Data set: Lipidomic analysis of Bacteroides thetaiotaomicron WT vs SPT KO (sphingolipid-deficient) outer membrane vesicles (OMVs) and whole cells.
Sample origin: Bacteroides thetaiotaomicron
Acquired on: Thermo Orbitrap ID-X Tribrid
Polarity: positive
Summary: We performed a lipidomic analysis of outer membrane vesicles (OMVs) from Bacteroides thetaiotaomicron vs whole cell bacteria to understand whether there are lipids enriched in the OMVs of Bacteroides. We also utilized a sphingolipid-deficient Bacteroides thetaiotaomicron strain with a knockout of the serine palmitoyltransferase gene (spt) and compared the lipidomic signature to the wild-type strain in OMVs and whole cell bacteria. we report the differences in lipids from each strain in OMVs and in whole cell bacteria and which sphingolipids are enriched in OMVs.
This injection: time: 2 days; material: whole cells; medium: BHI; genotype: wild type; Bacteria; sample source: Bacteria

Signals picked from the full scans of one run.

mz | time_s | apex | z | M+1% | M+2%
246.181 | 25 | 5.8e7 | 1 | 13 | 1
302.207 | 25 | 8.9e6 | 1 | 15 | -
229.155 | 25 | 5.2e6 | 1 | 11 | -
365.222 | 25 | 1.1e6 | - | - | -
289.223 | 25 | 9.0e5 | - | - | -
407.232 | 26 | 6.5e6 | 1 | 17 | 4
316.223 | 26 | 9.5e5 | - | - | -
247.178 | 26 | 6.6e5 | - | - | -
226.952 | 26 | 1.6e7 | - | - | -
444.930 | 26 | 1.3e7 | - | - | -
430.914 | 26 | 1.2e7 | - | - | -
240.967 | 26 | 1.2e7 | - | - | -
290.145 | 26 | 9.5e6 | - | - | -
376.942 | 26 | 7.6e6 | - | - | -
362.926 | 26 | 7.4e6 | - | - | -
242.926 | 26 | 4.3e6 | - | - | -
268.163 | 26 | 3.8e6 | 1 | 16 | -
256.941 | 26 | 2.4e6 | - | - | -
254.983 | 26 | 2.4e6 | - | - | -
306.119 | 26 | 9.6e5 | - | - | -
230.938 | 27 | 1.9e6 | - | - | -
291.185 | 27 | 1.4e6 | 1 | 12 | -
363.206 | 27 | 4.8e6 | 1 | 15 | -
365.106 | 27 | 9.5e5 | - | - | -
392.796 | 27 | 9.0e5 | - | - | -
256.821 | 27 | 3.1e6 | - | - | -
254.824 | 27 | 2.3e6 | - | - | -
490.653 | 27 | 2.1e6 | - | - | -
432.694 | 27 | 2.0e6 | - | - | -
430.697 | 27 | 1.9e6 | - | - | -
782.443 | 27 | 1.9e6 | - | - | -
488.655 | 27 | 1.8e6 | - | - | -
548.611 | 27 | 1.8e6 | - | - | -
258.818 | 27 | 1.5e6 | - | - | -
372.738 | 27 | 1.5e6 | - | - | -
780.446 | 27 | 1.5e6 | - | - | -
546.614 | 27 | 1.5e6 | - | - | -
777.488 | 27 | 1.4e6 | - | - | -
784.440 | 27 | 1.4e6 | - | - | -
492.650 | 27 | 1.4e6 | - | - | -
